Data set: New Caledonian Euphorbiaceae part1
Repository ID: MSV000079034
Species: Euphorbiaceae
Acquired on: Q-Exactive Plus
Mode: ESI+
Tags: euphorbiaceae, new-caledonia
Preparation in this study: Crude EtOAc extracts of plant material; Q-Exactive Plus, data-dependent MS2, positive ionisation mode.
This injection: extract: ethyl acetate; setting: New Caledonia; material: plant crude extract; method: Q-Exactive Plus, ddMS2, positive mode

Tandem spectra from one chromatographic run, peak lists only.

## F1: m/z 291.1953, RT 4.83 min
strong (>30%): 57.071 85.065
medium (5-30%): 67.055 81.070 93.070 95.049 95.086 107.086 109.101 119.086 137.096 163.112 207.138 291.194

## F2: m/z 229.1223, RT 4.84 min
strong (>30%): 69.070 161.060 173.132 201.127 229.122
medium (5-30%): 131.085 145.065 145.101 158.109 173.060 183.117 186.104 187.075 200.083

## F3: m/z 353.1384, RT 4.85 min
strong (>30%): 215.106 243.101 299.091 311.128 353.138
medium (5-30%): 123.044 163.039 173.059 189.090 197.096 201.054 201.091 225.091 311.091

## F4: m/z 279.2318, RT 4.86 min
strong (>30%): 67.055 71.086 81.070 85.102 95.086 109.101
medium (5-30%): 69.071 93.070 99.081 107.086 113.096 123.117 133.101 147.117

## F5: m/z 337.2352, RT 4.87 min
strong (>30%): 337.235
medium (5-30%): 69.070 81.070 93.070 95.086 107.086 109.101 119.086 121.101 135.080 135.116 159.117 161.133
weak (<5%): 137.096

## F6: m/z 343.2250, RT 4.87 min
strong (>30%): 343.224
medium (5-30%): 57.034 57.071 69.070 81.070 83.086 93.070 95.086 97.102 107.086 109.102 121.101 123.117 135.117

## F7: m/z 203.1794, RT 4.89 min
strong (>30%): 95.086 105.070 107.086 109.101 119.086 133.101 147.117 203.179
medium (5-30%): 81.070 93.070 121.101 123.117 161.132 175.148

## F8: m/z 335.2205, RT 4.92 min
strong (>30%): 81.070 93.070 95.086 107.086 121.101 133.101 160.052 176.047 335.218
medium (5-30%): 69.070 105.070 109.101 145.101 159.117

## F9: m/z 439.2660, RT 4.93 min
strong (>30%): 379.244 439.265
medium (5-30%): 81.070 95.086 109.101 159.117 319.213 361.235 380.250
weak (<5%): 69.070 121.101 133.101 161.132 337.219

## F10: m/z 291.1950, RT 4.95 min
strong (>30%): 71.086 95.086 99.081 193.122 291.195
medium (5-30%): 81.070 93.070 95.049 107.085 131.085 135.080 151.111 175.112 245.190

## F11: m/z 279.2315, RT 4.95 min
strong (>30%): 67.055 81.070 95.086 109.101
medium (5-30%): 55.055 69.070 79.055 83.086 93.070 107.086 121.101 123.117 135.117 137.132

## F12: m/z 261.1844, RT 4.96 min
strong (>30%): 81.070 93.070 95.086 105.070 107.086 109.101 119.085 121.101 133.101 135.117 145.101 147.116 159.116 161.132

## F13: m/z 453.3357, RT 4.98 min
strong (>30%): 95.086 107.086 109.101 119.085 121.101 133.101 147.117 159.116 173.132 185.132 187.148 199.148
medium (5-30%): 131.049 161.132

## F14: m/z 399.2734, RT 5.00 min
strong (>30%): 67.055 81.070 93.070 95.086 107.086 109.101 121.101 135.117
medium (5-30%): 69.070 79.054 83.086 119.085 133.101 147.117

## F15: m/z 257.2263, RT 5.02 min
strong (>30%): 173.132 201.164 257.226
medium (5-30%): 81.070 95.086 107.086 109.101 119.086 121.101 145.101 147.117 149.132 159.117 187.148

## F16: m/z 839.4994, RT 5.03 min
strong (>30%): 518.295 839.499
medium (5-30%): 63.912 63.916 519.296 573.337 601.332 627.382 632.374 645.395 712.435 811.506 812.516
weak (<5%): 633.380

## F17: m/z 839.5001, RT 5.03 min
strong (>30%): 518.295 839.500
medium (5-30%): 63.925 519.297 573.338 601.331 602.336 632.375 633.376 645.392 712.434 713.439 811.502 812.507

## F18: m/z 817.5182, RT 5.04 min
strong (>30%): 100.112
medium (5-30%): 256.165 308.197 336.191 407.265
weak (<5%): 128.107 156.102

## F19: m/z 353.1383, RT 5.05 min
strong (>30%): 215.106 243.101 353.138
medium (5-30%): 123.044 163.039 173.060 201.055 225.091 299.091 311.091 311.128
weak (<5%): 189.091 201.091 335.128

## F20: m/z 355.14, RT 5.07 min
strong (>30%): 215.107 216.110 243.101 244.105 300.095 312.131 355.144
medium (5-30%): 123.044 124.047 201.055 202.058 245.107 301.097 312.095

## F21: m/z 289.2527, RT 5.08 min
strong (>30%): 81.070 95.086 149.132 163.148
medium (5-30%): 93.070 107.086 109.101 121.101 123.117 135.117 161.132 175.148 271.241 289.252

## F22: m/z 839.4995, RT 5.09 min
strong (>30%): 518.294 839.500
medium (5-30%): 519.301 573.336 601.331 627.386 632.374 645.399 712.437 811.507
weak (<5%): 408.258 633.380 713.445 812.503

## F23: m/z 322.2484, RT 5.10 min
strong (>30%): 69.070 72.056 81.070 93.070 186.124 212.176 322.249
medium (5-30%): 60.056 95.086 108.081 111.081 126.091 168.113 194.165

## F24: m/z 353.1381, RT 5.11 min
strong (>30%): 215.106 243.101 353.138
medium (5-30%): 123.044 163.039 173.059 201.055 225.091 299.091 311.091 311.128
weak (<5%): 189.090 228.078 269.080

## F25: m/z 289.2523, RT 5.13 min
strong (>30%): 81.070 95.086 109.101 123.117 149.132 163.148
medium (5-30%): 69.070 93.070 107.086 119.086 121.101 135.117 175.148 289.252

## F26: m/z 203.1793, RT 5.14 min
strong (>30%): 95.086 105.070 109.101 119.086 133.101 147.117 203.179
medium (5-30%): 69.070 81.070 93.070 107.086 121.101 123.117 161.132

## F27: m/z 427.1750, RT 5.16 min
strong (>30%): 363.158 365.174 381.169 391.153 409.164
medium (5-30%): 177.091 187.075 205.086 307.096 309.111 345.148 364.161 373.143 392.157

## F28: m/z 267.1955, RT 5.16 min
strong (>30%): 71.086 99.081
medium (5-30%): 81.070 91.054 93.070 95.086 107.086 109.101 121.101 133.101 149.096 151.112 197.132 211.148

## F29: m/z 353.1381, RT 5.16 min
strong (>30%): 215.106 243.101 353.138
medium (5-30%): 123.044 163.038 201.054 299.091 311.091 311.127
weak (<5%): 95.086 173.059 201.090 225.090 244.105

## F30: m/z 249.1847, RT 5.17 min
strong (>30%): 71.086 99.081
medium (5-30%): 81.034 81.070 91.055 93.070 119.086 133.101 137.096 149.096 151.111 167.106 249.185
weak (<5%): 95.086

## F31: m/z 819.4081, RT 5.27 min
strong (>30%): 421.198
medium (5-30%): 273.146 422.202
weak (<5%): 403.188

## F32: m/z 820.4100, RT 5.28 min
strong (>30%): 421.199 422.202
medium (5-30%): 273.146
weak (<5%): 403.188 423.205

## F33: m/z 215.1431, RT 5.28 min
strong (>30%): 145.065 159.081 215.143
medium (5-30%): 131.086 145.101 155.085 157.101 159.117 169.101 171.117 173.096 182.109 187.148 197.133

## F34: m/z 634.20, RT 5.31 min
strong (>30%): 634.197
medium (5-30%): 63.981 463.100 464.101
weak (<5%): 339.192

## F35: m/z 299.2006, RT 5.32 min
strong (>30%): 57.034 137.060 161.132 203.106 299.200
medium (5-30%): 93.070 95.086 105.070 107.086 109.101 119.086 151.075 191.106 243.138

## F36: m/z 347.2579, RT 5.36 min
strong (>30%): 81.070 95.086 107.086 121.101 133.101 139.112 149.132 151.112 269.226
medium (5-30%): 93.070 109.102 173.132 213.164 347.257

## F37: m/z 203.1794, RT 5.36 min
strong (>30%): 95.086 105.070 107.086 109.101 119.086 133.101 147.117 203.179
medium (5-30%): 81.070 91.055 93.070 121.101 161.132 175.148

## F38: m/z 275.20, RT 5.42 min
strong (>30%): 81.071 91.055 95.086 105.071 119.086 133.102 145.102 147.117 275.202
medium (5-30%): 67.055 93.071 107.086 131.086 159.117

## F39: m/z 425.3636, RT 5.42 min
strong (>30%): 57.071 67.055 69.071 71.086 81.071 83.086 93.071 95.086 107.086 109.102 121.102
medium (5-30%): 85.102 97.102 135.117

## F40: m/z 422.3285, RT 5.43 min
strong (>30%): 69.071 72.082 83.086 121.102 123.117 196.134
medium (5-30%): 55.055 95.086 97.102 109.102 118.087 137.133 147.117 231.211

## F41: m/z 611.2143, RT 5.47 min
strong (>30%): 363.087 381.098 423.109 473.162 477.120 515.172 533.182
medium (5-30%): 179.071 441.120 455.150 459.108 487.174 491.172 534.186

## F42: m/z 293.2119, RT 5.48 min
strong (>30%): 67.055 79.055 81.071 93.071 95.086 107.086 109.102 111.045 119.086 121.102 133.101 137.097 219.175 293.212

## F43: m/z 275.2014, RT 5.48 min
strong (>30%): 81.071 91.055 93.070 95.086 105.070 107.086 119.086 131.086 133.102 145.101 147.117 159.117 219.175 275.201

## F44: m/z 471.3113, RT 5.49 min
strong (>30%): 215.143 229.159 233.154
medium (5-30%): 109.065 119.086 125.060 133.101 139.076 163.112 175.112 177.127 230.163 247.169 453.298

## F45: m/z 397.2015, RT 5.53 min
strong (>30%): 131.049
medium (5-30%): 95.086 98.097 103.055 105.070 119.086 131.086 145.101 147.080 175.075 185.132 203.143 213.127 231.138

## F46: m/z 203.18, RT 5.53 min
strong (>30%): 95.086 105.070 107.086 109.101 119.086 133.101 147.117 161.132 203.180
medium (5-30%): 69.071 81.070 93.070 121.101 123.117

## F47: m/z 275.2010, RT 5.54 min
strong (>30%): 55.055 67.055 79.055 81.070 91.055 93.070 105.070 107.086 109.102 119.086 133.101 147.117 149.096 275.201

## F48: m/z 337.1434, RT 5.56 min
strong (>30%): 337.143
medium (5-30%): 107.049 201.055 215.106 243.101 283.096 295.096 295.133
weak (<5%): 199.075 225.091 230.094 231.101 267.100 319.132

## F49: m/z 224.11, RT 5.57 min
strong (>30%): 209.083 224.107
medium (5-30%): 181.088 196.112 210.087
weak (<5%): 155.975

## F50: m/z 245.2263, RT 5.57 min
strong (>30%): 81.070 95.086 107.086 109.101 121.101 123.117 135.117 161.132 163.148 175.148 189.164 245.226
medium (5-30%): 119.086 149.132

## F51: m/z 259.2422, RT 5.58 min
strong (>30%): 81.070 95.086 107.086 109.101 121.101 123.117 135.117 149.133 161.132 163.148 175.148 189.164 203.179 259.242

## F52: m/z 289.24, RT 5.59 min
strong (>30%): 69.071 81.070 95.086 96.089 107.086 108.089 109.102 110.105 121.101 122.105 123.081 123.117 164.152 270.230

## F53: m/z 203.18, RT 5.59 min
strong (>30%): 81.070 95.086 105.070 107.086 109.102 119.086 133.101 147.117 161.133 203.180
medium (5-30%): 69.071 121.101 123.117 172.101

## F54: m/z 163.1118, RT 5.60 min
strong (>30%): 93.070 107.086 121.065 121.101 145.101 163.112
medium (5-30%): 69.034 69.071 79.055 81.070 105.070 107.050 119.086 135.117

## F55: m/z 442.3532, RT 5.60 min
strong (>30%): 69.071 72.082 95.086 97.102 109.102 118.087 137.133
medium (5-30%): 55.055 81.071 83.086 121.102 123.117 149.133 208.170

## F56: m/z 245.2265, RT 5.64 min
strong (>30%): 81.070 95.086 107.086 109.101 121.101 123.117 133.101 135.117 147.117 149.132 161.132 163.148 175.148 245.226

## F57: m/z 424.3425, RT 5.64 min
strong (>30%): 69.070 72.081 83.086 95.086 97.102 109.101 118.086 121.101 123.117 137.132
medium (5-30%): 55.055 81.070 107.086 149.132

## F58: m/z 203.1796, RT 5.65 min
strong (>30%): 81.070 95.086 105.070 107.086 109.101 119.086 133.101 147.117 161.132 203.179
medium (5-30%): 69.070 93.070 121.101 175.148

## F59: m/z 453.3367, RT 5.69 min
strong (>30%): 95.086 119.086 121.101 135.117 175.148 189.164 191.179
medium (5-30%): 107.086 109.101 133.101 147.117 161.132 203.179 217.159

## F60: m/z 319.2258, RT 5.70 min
strong (>30%): 69.070 81.070 95.086 97.066 107.086 109.102 121.101 123.117 151.075 301.217
medium (5-30%): 93.070 135.117 147.117 161.132

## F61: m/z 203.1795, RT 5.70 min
strong (>30%): 95.086 105.070 109.101 119.086 133.101 147.117 203.179
medium (5-30%): 69.070 81.070 93.070 107.086 121.101 123.117 161.132

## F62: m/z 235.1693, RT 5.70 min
strong (>30%): 69.070 93.070 133.101 139.075 151.075 235.169
medium (5-30%): 57.071 81.070 95.086 107.086 119.086 165.091 179.107 189.163

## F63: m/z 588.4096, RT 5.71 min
strong (>30%): 588.409
medium (5-30%): 560.414
weak (<5%): 334.246 361.257 379.268 390.237 447.330 474.342 561.416 570.401

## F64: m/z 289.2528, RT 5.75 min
strong (>30%): 95.086 139.112 153.127 271.242 289.252
medium (5-30%): 81.070 109.101 121.101 135.117 149.132 151.148 163.148 175.148 215.179

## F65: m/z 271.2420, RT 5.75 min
strong (>30%): 81.070 95.086 105.070 109.101 119.086 137.132 149.132 161.132 175.148 201.164 215.179 271.242
medium (5-30%): 147.117 189.164

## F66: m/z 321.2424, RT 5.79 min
strong (>30%): 81.070
medium (5-30%): 79.055 93.070 95.086 99.081 107.086 109.065 109.101 119.086 121.101 123.117 127.075 133.101 161.132

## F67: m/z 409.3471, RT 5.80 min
strong (>30%): 95.086 107.086 109.101 121.101 149.133 163.148 175.148 177.164 203.180 205.159
medium (5-30%): 81.070 133.101 147.117 189.164

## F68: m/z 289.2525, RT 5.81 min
strong (>30%): 81.070 95.086 121.101 135.117 139.112 149.132 153.127 271.242 289.253
medium (5-30%): 107.086 109.101 123.117 161.133 163.148

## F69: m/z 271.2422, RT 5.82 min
strong (>30%): 81.071 95.086 105.070 109.101 119.086 123.117 149.132 161.133 163.148 175.148 187.148 201.164 215.180 271.242

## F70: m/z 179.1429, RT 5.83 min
strong (>30%): 67.055 79.055 81.070 83.050 91.055 93.070 95.086 97.065 105.070 119.086 133.101 179.143
medium (5-30%): 55.055 161.132

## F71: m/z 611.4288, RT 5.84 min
strong (>30%): 317.209 335.207
medium (5-30%): 336.209 353.218

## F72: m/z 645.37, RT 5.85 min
strong (>30%): 189.005 237.078 253.073 255.089 333.175 351.146 351.185
medium (5-30%): 174.990 185.010 199.026 203.021 229.037 241.072 349.147

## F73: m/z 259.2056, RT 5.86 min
strong (>30%): 83.086 105.070 117.070 131.086 143.085 145.101 147.117 161.132 173.132 185.133 189.127 199.148 259.206
medium (5-30%): 129.070

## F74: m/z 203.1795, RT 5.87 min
strong (>30%): 81.070 95.086 105.070 109.101 119.086 133.101 147.117 161.132 203.179
medium (5-30%): 93.070 107.086 121.101 123.117 175.148

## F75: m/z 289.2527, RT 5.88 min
strong (>30%): 81.070 95.086 149.133 163.148
medium (5-30%): 93.070 107.086 109.101 121.101 123.117 135.117 139.112 153.127 271.241 289.252

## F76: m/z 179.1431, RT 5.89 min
strong (>30%): 67.055 79.055 81.070 83.050 91.055 93.070 95.086 97.065 105.070 119.086 133.101 155.975 161.132 179.143

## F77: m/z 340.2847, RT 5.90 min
strong (>30%): 55.055 69.070 81.070 83.086 95.086 97.102 109.101
medium (5-30%): 57.071 67.055 93.070 107.086 119.086 123.117 133.101

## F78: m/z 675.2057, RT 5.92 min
strong (>30%): 675.204
medium (5-30%): 505.111
weak (<5%): 85.027 95.086 115.967 374.303 506.116 615.182 656.649

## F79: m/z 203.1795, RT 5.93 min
strong (>30%): 81.070 95.086 105.070 109.101 119.086 133.101 147.117 203.179
medium (5-30%): 69.070 93.070 107.086 121.101 123.117 161.132

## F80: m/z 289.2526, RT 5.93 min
strong (>30%): 81.070 95.086 109.101 149.132 163.148
medium (5-30%): 64.072 69.070 107.086 121.101 123.117 135.117 153.127 271.242 289.252

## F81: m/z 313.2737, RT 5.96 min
strong (>30%): 57.034 57.071 71.086 85.102 95.086
medium (5-30%): 55.055 67.055 69.070 81.070 83.086 89.060 97.101 109.101 313.274

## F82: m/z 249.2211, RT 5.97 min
strong (>30%): 55.055 67.055 69.070 79.055 81.034 81.070 93.070 95.050 95.086 107.086 109.102 133.101 151.112 249.221

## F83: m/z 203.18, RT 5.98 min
strong (>30%): 81.070 95.086 105.070 109.101 119.086 133.101 147.117 161.133 203.180
medium (5-30%): 69.071 107.086 121.101 123.117 175.148

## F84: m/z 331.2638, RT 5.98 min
strong (>30%): 107.086 149.133 163.148
medium (5-30%): 60.056 67.055 69.071 81.070 93.070 95.086 109.102 121.101 123.117 161.133 175.148

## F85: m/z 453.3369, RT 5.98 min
strong (>30%): 95.086 107.086 109.102 119.086 121.101 133.101 145.101 161.133 187.148 189.164 201.164 203.179 215.179 407.333

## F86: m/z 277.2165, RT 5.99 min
strong (>30%): 67.055 69.070 79.055 81.034 81.070 91.055 93.070 95.049 95.086 105.070 107.086 133.101 151.112 277.216

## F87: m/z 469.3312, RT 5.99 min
strong (>30%): 119.086 175.148 189.164
medium (5-30%): 93.070 95.086 107.086 109.101 121.101 133.101 163.148 195.138 201.164 203.143 217.159

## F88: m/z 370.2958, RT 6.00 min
strong (>30%): 84.045 86.061 88.076 98.060 116.071 304.264 322.274 352.285
medium (5-30%): 81.070 95.086 100.076 102.055 124.076 142.086

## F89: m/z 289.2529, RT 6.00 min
strong (>30%): 69.070 81.070 95.086 107.086 109.101 121.101 123.117 135.117 137.133 149.132 161.133 163.148 179.143 289.253

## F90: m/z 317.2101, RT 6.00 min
strong (>30%): 57.034 81.070 95.086 107.086 109.101 119.086 121.065 121.101 123.117 135.117 161.132 163.112 179.143 317.209

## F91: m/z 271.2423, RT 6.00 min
strong (>30%): 95.086 107.086 109.101 149.132 161.132 163.148 175.148 201.163 271.242
medium (5-30%): 81.070 121.101 123.117 147.117 215.179
